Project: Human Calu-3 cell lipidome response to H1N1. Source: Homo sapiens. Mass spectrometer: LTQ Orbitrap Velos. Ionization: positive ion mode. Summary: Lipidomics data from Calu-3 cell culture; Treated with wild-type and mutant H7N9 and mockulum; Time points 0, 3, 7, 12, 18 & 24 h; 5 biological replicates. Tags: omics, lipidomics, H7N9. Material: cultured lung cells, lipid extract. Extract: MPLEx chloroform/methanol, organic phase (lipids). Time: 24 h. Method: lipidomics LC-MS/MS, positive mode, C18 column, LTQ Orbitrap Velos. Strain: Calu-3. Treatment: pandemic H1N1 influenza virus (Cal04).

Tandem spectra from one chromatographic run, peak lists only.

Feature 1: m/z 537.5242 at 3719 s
mz | rel_int
:--- | :---
113.087 | 6
127.082 | 12
137.122 | 5
141.118 | 21
151.168 | 4
155.089 | 18
169.161 | 17
183.131 | 11
225.200 | 43
239.282 | 16
257.238 | 9
263.254 | 34
281.254 | 100
297.273 | 37
519.947 | 6

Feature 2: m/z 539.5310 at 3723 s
mz | rel_int
:--- | :---
144.980 | 33
156.059 | 8
169.016 | 12
203.129 | 39
281.144 | 37
282.037 | 21
283.246 | 70
297.283 | 28
298.277 | 58
474.126 | 24
510.377 | 100

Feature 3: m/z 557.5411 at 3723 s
mz | rel_int
:--- | :---
151.145 | 17
226.066 | 52
333.359 | 29
404.447 | 18
485.340 | 26
499.269 | 33
501.435 | 25
513.759 | 26
527.775 | 28
539.347 | 100
546.176 | 12

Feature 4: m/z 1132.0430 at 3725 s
mz | rel_int
:--- | :---
384.267 | 21
448.434 | 15
449.987 | 11
525.363 | 35
591.787 | 14
664.410 | 68
677.856 | 47
685.522 | 35
723.226 | 90
784.855 | 25
833.633 | 34
847.653 | 35
862.701 | 43
884.441 | 56
1043.990 | 23
1059.659 | 13
1089.749 | 45
1114.690 | 100
1115.746 | 42

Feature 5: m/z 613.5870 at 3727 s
mz | rel_int
:--- | :---
155.202 | 27
281.164 | 30
283.127 | 16
293.092 | 32
297.242 | 100
315.382 | 14
335.120 | 28
355.142 | 39
357.226 | 89
358.059 | 18
359.364 | 12
381.261 | 10
391.329 | 29
418.116 | 24
421.374 | 7
433.702 | 37
503.396 | 18
504.922 | 22
554.463 | 42
557.080 | 42
595.516 | 77

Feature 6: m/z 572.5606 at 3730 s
mz | rel_int
:--- | :---
171.012 | 14
173.011 | 15
261.110 | 23
274.801 | 18
278.700 | 7
280.990 | 11
291.234 | 29
306.035 | 23
321.274 | 13
375.359 | 7
402.656 | 6
484.488 | 42
531.811 | 7
543.657 | 48
554.521 | 18
555.598 | 100
557.290 | 19
558.193 | 13
569.387 | 22

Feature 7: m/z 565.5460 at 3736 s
mz | rel_int
:--- | :---
123.161 | 12
125.048 | 12
137.051 | 18
150.165 | 31
150.971 | 18
166.130 | 11
179.091 | 21
190.950 | 11
192.132 | 11
233.257 | 26
234.280 | 12
249.290 | 11
277.150 | 13
289.289 | 55
290.361 | 100
291.331 | 61
299.047 | 17
300.264 | 11
307.317 | 93
308.272 | 95
510.344 | 27
547.415 | 15

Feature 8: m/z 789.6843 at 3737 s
mz | rel_int
:--- | :---
184.034 | 100
278.115 | 19
505.269 | 86
601.361 | 18
691.824 | 57
692.526 | 37
732.464 | 29
733.218 | 44
771.547 | 49

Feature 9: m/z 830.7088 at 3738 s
mz | rel_int
:--- | :---
184.117 | 11
186.097 | 6
462.341 | 10
489.303 | 4
490.114 | 20
491.364 | 12
492.282 | 3
562.769 | 2
579.533 | 16
585.236 | 4
592.431 | 14
605.232 | 10
658.641 | 8
750.843 | 7
766.713 | 7
773.732 | 7
787.714 | 31
801.004 | 15
812.955 | 11
827.750 | 11
830.717 | 100

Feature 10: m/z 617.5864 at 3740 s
mz | rel_int
:--- | :---
163.186 | 4
264.327 | 5
265.309 | 20
266.260 | 41
267.258 | 19
279.248 | 71
289.340 | 10
293.327 | 7
307.295 | 74
311.389 | 5
335.322 | 44
341.291 | 13
368.432 | 6
581.661 | 9
599.653 | 100
600.662 | 6

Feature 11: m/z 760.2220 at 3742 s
mz | rel_int
:--- | :---
149.045 | 14
184.073 | 100
221.084 | 8
225.043 | 5
281.050 | 14
282.051 | 5
283.047 | 7
299.061 | 17
300.062 | 7
301.059 | 8
341.017 | 6
355.069 | 9
357.067 | 7
359.028 | 9
361.026 | 8
367.319 | 7
368.324 | 8
395.351 | 6
396.354 | 9
415.036 | 6
417.033 | 10
431.086 | 6

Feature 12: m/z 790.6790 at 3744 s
mz | rel_int
:--- | :---
184.083 | 100
185.034 | 47
296.212 | 24
351.418 | 42
353.093 | 30
402.220 | 24
434.807 | 36
464.406 | 44
483.319 | 53
505.389 | 28
525.254 | 28
535.579 | 30
539.865 | 41
667.782 | 39
681.697 | 43
693.523 | 91
718.846 | 30
731.818 | 24
732.735 | 57
733.602 | 30
748.863 | 42
773.780 | 46

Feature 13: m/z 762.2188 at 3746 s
mz | rel_int
:--- | :---
184.039 | 100
185.049 | 10
281.041 | 23
282.035 | 18
283.035 | 34
284.050 | 11
285.027 | 6
343.139 | 7
357.134 | 6
366.437 | 6
393.361 | 6
421.417 | 6
430.112 | 7
431.100 | 21
432.103 | 11
433.115 | 15
504.168 | 7
505.175 | 32
506.187 | 28
507.130 | 29
620.683 | 63
743.656 | 6

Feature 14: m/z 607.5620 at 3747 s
mz | rel_int
:--- | :---
247.185 | 6
265.209 | 18
266.235 | 21
267.323 | 17
268.305 | 7
269.294 | 3
283.268 | 4
322.268 | 6
323.266 | 4
339.278 | 42
341.316 | 3
342.384 | 5
343.390 | 4
515.628 | 5
533.671 | 7
551.489 | 20
589.629 | 100

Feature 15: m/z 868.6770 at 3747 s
mz | rel_int
:--- | :---
184.084 | 18
382.359 | 4
463.389 | 4
464.374 | 10
490.342 | 4
542.251 | 4
546.296 | 3
550.656 | 3
563.671 | 7
584.319 | 14
661.638 | 8
724.816 | 3
745.574 | 7
770.759 | 6
780.417 | 3
786.473 | 10
787.607 | 6
808.565 | 7
809.686 | 10
835.508 | 4
850.440 | 13
868.686 | 100

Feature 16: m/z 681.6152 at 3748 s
mz | rel_int
:--- | :---
341.386 | 25
382.320 | 11
384.374 | 35
395.483 | 22
407.410 | 14
415.411 | 10
417.412 | 13
443.469 | 14
537.646 | 23
538.572 | 10
576.738 | 29
619.568 | 11
621.558 | 12
624.607 | 9
625.625 | 13
629.268 | 10
635.608 | 11
645.731 | 15
663.029 | 23
663.705 | 100
664.695 | 38
672.658 | 15

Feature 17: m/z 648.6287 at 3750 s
mz | rel_int
:--- | :---
592.483 | 3
612.694 | 4
618.645 | 6
630.692 | 100
631.520 | 11
648.635 | 83

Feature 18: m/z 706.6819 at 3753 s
mz | rel_int
:--- | :---
184.073 | 100
580.361 | 4

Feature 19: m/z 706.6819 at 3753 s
mz | rel_int
:--- | :---
184.031 | 91
185.064 | 6
392.379 | 5
453.459 | 10
461.460 | 5
483.475 | 8
545.809 | 5
561.398 | 6
565.621 | 5
579.504 | 27
580.519 | 100
581.480 | 38
583.823 | 11
640.531 | 4
646.570 | 7
647.637 | 10
648.688 | 12
649.481 | 5
651.483 | 5
689.077 | 7
689.723 | 23
699.032 | 12

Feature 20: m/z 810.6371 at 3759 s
mz | rel_int
:--- | :---
264.267 | 3
618.684 | 4
627.575 | 5
630.640 | 100
632.717 | 14
648.633 | 38
751.539 | 21

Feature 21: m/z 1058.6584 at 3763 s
mz | rel_int
:--- | :---
390.060 | 33
426.030 | 26
431.427 | 15
605.610 | 17
609.830 | 28
636.537 | 18
652.362 | 17
704.476 | 16
728.699 | 24
749.671 | 27
751.286 | 37
756.664 | 15
759.335 | 17
775.822 | 19
788.662 | 15
955.565 | 16
971.606 | 17
998.728 | 14
999.775 | 16
1022.774 | 36
1040.873 | 100
1043.895 | 17

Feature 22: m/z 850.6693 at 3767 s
mz | rel_int
:--- | :---
183.941 | 100
403.265 | 4
492.818 | 5
564.661 | 5
659.871 | 3
667.714 | 12
668.526 | 5
727.597 | 22
752.592 | 9
790.942 | 19
791.709 | 87
807.758 | 9
832.948 | 8

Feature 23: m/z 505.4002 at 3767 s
mz | rel_int
:--- | :---
185.096 | 78
246.759 | 40
265.296 | 32
417.196 | 48
447.398 | 19
487.364 | 100

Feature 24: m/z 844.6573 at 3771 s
mz | rel_int
:--- | :---
184.116 | 100
185.025 | 21
186.078 | 6
464.418 | 5
564.776 | 3
577.671 | 3
659.694 | 76
661.409 | 8
703.727 | 5
785.762 | 32
801.683 | 5
826.890 | 10

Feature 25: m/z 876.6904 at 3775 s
mz | rel_int
:--- | :---
183.960 | 100
492.534 | 9
493.554 | 10
592.393 | 4
634.687 | 3
691.478 | 3
692.897 | 4
693.528 | 15
694.529 | 4
695.610 | 3
714.622 | 20
735.770 | 99
736.688 | 8
752.989 | 3
753.748 | 9
778.820 | 6
817.710 | 33
818.495 | 12
833.326 | 6
858.667 | 36
859.847 | 5

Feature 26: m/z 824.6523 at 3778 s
mz | rel_int
:--- | :---
184.092 | 40
632.709 | 3
641.752 | 5
644.815 | 33
646.866 | 3
662.770 | 5
683.757 | 7
726.818 | 3
765.626 | 100
781.706 | 16
806.694 | 8

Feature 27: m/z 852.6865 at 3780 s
mz | rel_int
:--- | :---
184.022 | 100
184.978 | 7
185.979 | 4
345.057 | 4
545.233 | 4
568.512 | 4
587.260 | 4
588.541 | 4
590.623 | 5
597.654 | 3
612.278 | 4
669.640 | 36
711.805 | 19
729.443 | 4
793.639 | 85
794.524 | 4
809.747 | 29
834.865 | 14

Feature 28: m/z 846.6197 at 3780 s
mz | rel_int
:--- | :---
146.982 | 11
184.073 | 100
185.077 | 6
186.077 | 5
663.567 | 10
787.560 | 13

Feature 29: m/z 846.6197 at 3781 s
mz | rel_int
:--- | :---
399.317 | 8
454.394 | 4
464.520 | 6
505.427 | 6
522.137 | 9
526.432 | 6
552.767 | 5
566.324 | 3
582.339 | 6
594.451 | 6
643.731 | 7
663.671 | 9
702.200 | 8
705.769 | 4
723.652 | 27
748.616 | 16
787.635 | 100
790.727 | 4
803.662 | 10
827.715 | 10
828.821 | 16
838.629 | 4

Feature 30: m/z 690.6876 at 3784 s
mz | rel_int
:--- | :---
184.006 | 100
265.279 | 7
350.395 | 9
351.290 | 13
406.479 | 11
439.204 | 8
453.329 | 17
480.483 | 9
549.445 | 34
565.393 | 100
575.581 | 6
579.376 | 49
607.758 | 7
615.971 | 11
616.744 | 15
630.887 | 11
632.049 | 9
632.754 | 9
654.615 | 7
655.560 | 10
672.662 | 84
673.605 | 35

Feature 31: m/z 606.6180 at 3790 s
mz | rel_int
:--- | :---
265.256 | 9
266.272 | 32
284.257 | 6
322.307 | 3
340.410 | 4
532.654 | 3
588.633 | 86
589.439 | 3
606.627 | 100

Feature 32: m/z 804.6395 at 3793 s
mz | rel_int
:--- | :---
184.024 | 19
185.081 | 4
619.718 | 6
661.864 | 7
662.761 | 10
663.683 | 100
680.754 | 3
786.817 | 5

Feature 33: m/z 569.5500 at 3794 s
mz | rel_int
:--- | :---
135.110 | 40
165.147 | 41
228.926 | 29
281.218 | 31
288.210 | 20
313.210 | 86
377.369 | 40
387.192 | 80
403.654 | 53
455.462 | 45
457.191 | 100
482.294 | 46
524.736 | 47
526.549 | 93

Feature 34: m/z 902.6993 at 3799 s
mz | rel_int
:--- | :---
184.043 | 100
464.341 | 9
493.494 | 11
617.824 | 12
639.479 | 8
708.572 | 17
719.770 | 9
760.580 | 8
761.697 | 24
802.204 | 9
815.374 | 9
842.669 | 26
843.683 | 38
846.475 | 10
856.810 | 9
858.844 | 12
859.685 | 11
864.828 | 8
870.574 | 9
872.938 | 9
883.805 | 17
884.973 | 51

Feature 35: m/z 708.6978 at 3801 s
mz | rel_int
:--- | :---
102.871 | 4
106.920 | 4
111.097 | 4
133.085 | 6
135.836 | 4
146.982 | 8
151.964 | 4
184.073 | 100
185.077 | 30
186.077 | 12
192.214 | 4
207.964 | 4
217.982 | 4
392.083 | 4
451.193 | 4
495.265 | 6
551.326 | 7
581.361 | 6
582.364 | 6
640.313 | 4
667.234 | 12
691.037 | 5

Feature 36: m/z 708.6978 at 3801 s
mz | rel_int
:--- | :---
184.102 | 16
498.172 | 11
523.338 | 10
563.659 | 41
579.449 | 14
580.562 | 29
581.449 | 69
582.490 | 98
584.598 | 12
585.536 | 19
596.621 | 11
607.532 | 13
610.533 | 12
614.390 | 15
617.723 | 23
646.820 | 11
663.734 | 20
667.353 | 18
672.920 | 13
690.411 | 62
691.568 | 100
698.935 | 10

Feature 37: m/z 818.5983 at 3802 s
mz | rel_int
:--- | :---
184.073 | 100
185.077 | 26
186.077 | 14

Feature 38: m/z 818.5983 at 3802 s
mz | rel_int
:--- | :---
184.060 | 100
185.002 | 8
186.070 | 14
492.674 | 4
502.260 | 4
524.769 | 3
526.162 | 4
550.386 | 4
564.515 | 4
577.542 | 4
619.445 | 7
633.591 | 29
635.606 | 6
695.581 | 8
706.599 | 5
720.891 | 14
730.810 | 3
759.454 | 38
800.885 | 15
802.462 | 6
809.208 | 5

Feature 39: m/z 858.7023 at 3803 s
mz | rel_int
:--- | :---
184.018 | 67
462.414 | 11
504.366 | 8
521.376 | 21
541.877 | 22
589.559 | 11
603.577 | 26
604.339 | 9
634.750 | 18
675.559 | 12
681.374 | 13
717.772 | 19
729.877 | 15
735.875 | 42
770.570 | 11
814.030 | 11
814.641 | 26
815.438 | 79
840.732 | 100
841.987 | 13
849.644 | 17
850.564 | 9

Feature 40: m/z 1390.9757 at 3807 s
mz | rel_int
:--- | :---
574.616 | 28
734.466 | 56
784.875 | 55
786.803 | 35
796.793 | 35
843.540 | 27
886.711 | 29
910.529 | 40
976.875 | 38
1021.749 | 37
1025.051 | 30
1109.633 | 58
1151.563 | 80
1187.248 | 73
1232.731 | 52
1240.876 | 78
1249.529 | 49
1304.323 | 74
1331.053 | 59
1357.672 | 33
1373.007 | 100
1373.838 | 45

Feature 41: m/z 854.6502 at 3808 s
mz | rel_int
:--- | :---
183.967 | 25
185.038 | 4
669.631 | 4
711.712 | 8
712.717 | 7
713.777 | 100
794.718 | 6
795.635 | 47
836.673 | 12
845.344 | 5

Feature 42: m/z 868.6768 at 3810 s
mz | rel_int
:--- | :---
184.087 | 100
305.729 | 5
401.328 | 5
503.244 | 10
504.265 | 9
527.283 | 9
528.257 | 27
546.549 | 14
633.171 | 5
644.412 | 5
683.698 | 5
740.204 | 12
744.879 | 5
745.802 | 10
771.913 | 7
809.842 | 31
814.842 | 10
825.738 | 57
837.317 | 5
850.871 | 13
852.254 | 6
859.400 | 13

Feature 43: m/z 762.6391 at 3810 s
mz | rel_int
:--- | :---
184.012 | 100
184.856 | 3
197.947 | 5
479.430 | 6
617.763 | 5
639.795 | 7
666.369 | 4
702.376 | 4
744.804 | 10
762.638 | 74

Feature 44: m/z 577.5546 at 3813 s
mz | rel_int
:--- | :---
165.201 | 10
208.203 | 5
225.043 | 5
239.186 | 19
243.106 | 4
252.165 | 18
265.282 | 8
266.249 | 16
322.298 | 6
322.995 | 5
376.379 | 8
454.323 | 100
485.434 | 6
517.990 | 12
521.331 | 11
559.704 | 15
560.309 | 5
573.368 | 13
575.454 | 6

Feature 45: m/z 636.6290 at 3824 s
mz | rel_int
:--- | :---
95.086 | 10
102.024 | 5
119.111 | 7
184.073 | 35
264.267 | 13
268.710 | 6
283.265 | 13
309.277 | 14
310.307 | 6
364.204 | 6
401.338 | 6
420.983 | 5
453.656 | 6
454.311 | 28
479.932 | 6
525.182 | 16
560.279 | 8
578.301 | 100
581.241 | 19
600.617 | 5
634.064 | 7

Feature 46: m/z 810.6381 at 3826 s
mz | rel_int
:--- | :---
95.086 | 5
109.101 | 3
120.966 | 3
146.982 | 57
184.073 | 100
207.998 | 16
252.268 | 3
264.268 | 16
337.273 | 18
363.289 | 14
391.320 | 8
419.351 | 8
421.366 | 3
474.368 | 4
603.530 | 3
605.521 | 3
605.594 | 18
627.511 | 11
627.597 | 8
751.563 | 45
810.633 | 6

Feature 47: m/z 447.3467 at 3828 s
mz | rel_int
:--- | :---
141.124 | 66
149.053 | 4
289.126 | 100
289.854 | 4
307.184 | 18
319.394 | 3
329.355 | 3
419.355 | 4
429.389 | 9
430.286 | 4
431.256 | 8
431.987 | 4
438.700 | 4

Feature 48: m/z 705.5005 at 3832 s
mz | rel_int
:--- | :---
184.073 | 38
327.077 | 31
453.218 | 74
579.359 | 100
705.500 | 71

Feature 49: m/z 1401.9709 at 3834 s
mz | rel_int
:--- | :---
506.614 | 28
575.541 | 25
696.111 | 27
819.417 | 22
880.816 | 29
973.080 | 29
1019.810 | 29
1022.906 | 20
1038.989 | 23
1123.947 | 43
1220.248 | 21
1225.320 | 26
1227.120 | 46
1240.167 | 20
1247.173 | 25
1306.518 | 22
1342.149 | 39
1358.737 | 22
1359.930 | 33
1368.349 | 25
1384.056 | 100
1384.984 | 64

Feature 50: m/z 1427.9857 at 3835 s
mz | rel_int
:--- | :---
550.719 | 64
573.647 | 60
602.530 | 56
732.790 | 40
800.909 | 85
809.612 | 79
829.230 | 56
879.828 | 59
968.848 | 53
1186.156 | 41
1196.990 | 51
1200.098 | 69
1233.784 | 55
1366.917 | 53
1368.077 | 49
1372.105 | 100
1381.766 | 66
1391.823 | 57
1392.881 | 71
1395.576 | 62
1409.137 | 97
1409.960 | 40

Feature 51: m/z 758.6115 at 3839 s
mz | rel_int
:--- | :---
183.962 | 100
307.341 | 6
462.268 | 9
506.595 | 6
559.795 | 5
613.847 | 4
617.755 | 7
621.796 | 6
632.844 | 4
635.722 | 19
642.727 | 9
686.826 | 4
688.518 | 5
700.087 | 8
702.362 | 5
716.982 | 4
723.547 | 23
731.708 | 8
740.263 | 10
740.929 | 11
741.766 | 3

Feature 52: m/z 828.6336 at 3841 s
mz | rel_int
:--- | :---
184.008 | 100
185.080 | 6
186.020 | 4
687.648 | 87
799.012 | 4
819.191 | 4

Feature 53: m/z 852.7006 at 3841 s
mz | rel_int
:--- | :---
184.023 | 60
711.717 | 100
793.610 | 12
809.708 | 6

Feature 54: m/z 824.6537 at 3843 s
mz | rel_int
:--- | :---
184.012 | 14
641.690 | 3
643.891 | 4
644.718 | 7
683.729 | 6
764.844 | 6
765.638 | 100
781.693 | 14

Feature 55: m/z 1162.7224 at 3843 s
mz | rel_int
:--- | :---
337.121 | 19
358.408 | 20
552.352 | 39
611.541 | 20
641.507 | 25
643.556 | 31
698.541 | 20
704.786 | 21
778.584 | 25
810.504 | 57
812.641 | 26
825.861 | 20
830.017 | 27
830.723 | 21
879.761 | 34
888.790 | 29
926.470 | 26
1103.854 | 28
1107.797 | 48
1145.297 | 28
1146.045 | 100
1155.334 | 48

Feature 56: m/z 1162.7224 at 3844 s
mz | rel_int
:--- | :---
374.131 | 14
639.385 | 35
665.732 | 18
715.727 | 14
800.087 | 20
826.493 | 15
862.391 | 15
880.935 | 18
959.563 | 23
968.848 | 13
1022.887 | 23
1035.779 | 14
1101.085 | 15
1106.477 | 33
1118.828 | 18
1127.141 | 19
1134.075 | 21
1134.939 | 14
1142.532 | 15
1144.808 | 100
1145.670 | 27
1147.348 | 15

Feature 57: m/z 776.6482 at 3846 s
mz | rel_int
:--- | :---
183.997 | 100
185.111 | 12
186.141 | 5
591.696 | 3

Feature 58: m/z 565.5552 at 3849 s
mz | rel_int
:--- | :---
113.145 | 7
123.141 | 3
127.171 | 11
141.071 | 21
151.169 | 3
155.089 | 20
165.168 | 4
169.159 | 23
179.191 | 4
183.160 | 22
197.169 | 20
211.199 | 14
239.139 | 9
253.194 | 54
257.228 | 8
281.319 | 11
291.273 | 39
297.243 | 54
309.277 | 100
548.492 | 5

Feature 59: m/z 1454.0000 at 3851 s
mz | rel_int
:--- | :---
577.475 | 23
601.714 | 46
602.948 | 25
603.682 | 20
620.632 | 19
747.827 | 19
824.641 | 34
850.669 | 20
851.360 | 18
853.508 | 18
875.005 | 40
876.671 | 41
879.496 | 40
1036.942 | 19
1376.645 | 49
1393.752 | 21
1395.889 | 26
1396.603 | 22
1401.082 | 29
1404.880 | 26
1410.094 | 22
1436.207 | 100

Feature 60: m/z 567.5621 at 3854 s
mz | rel_int
:--- | :---
127.169 | 26
128.171 | 11
141.152 | 25
142.129 | 14
156.194 | 18
169.164 | 27
170.204 | 33
171.106 | 6
180.151 | 5
184.193 | 15
211.242 | 6
239.214 | 10
254.241 | 49
255.294 | 25
291.341 | 38
292.329 | 22
299.285 | 40
309.259 | 92
310.327 | 100
311.279 | 85
347.340 | 5
549.601 | 9
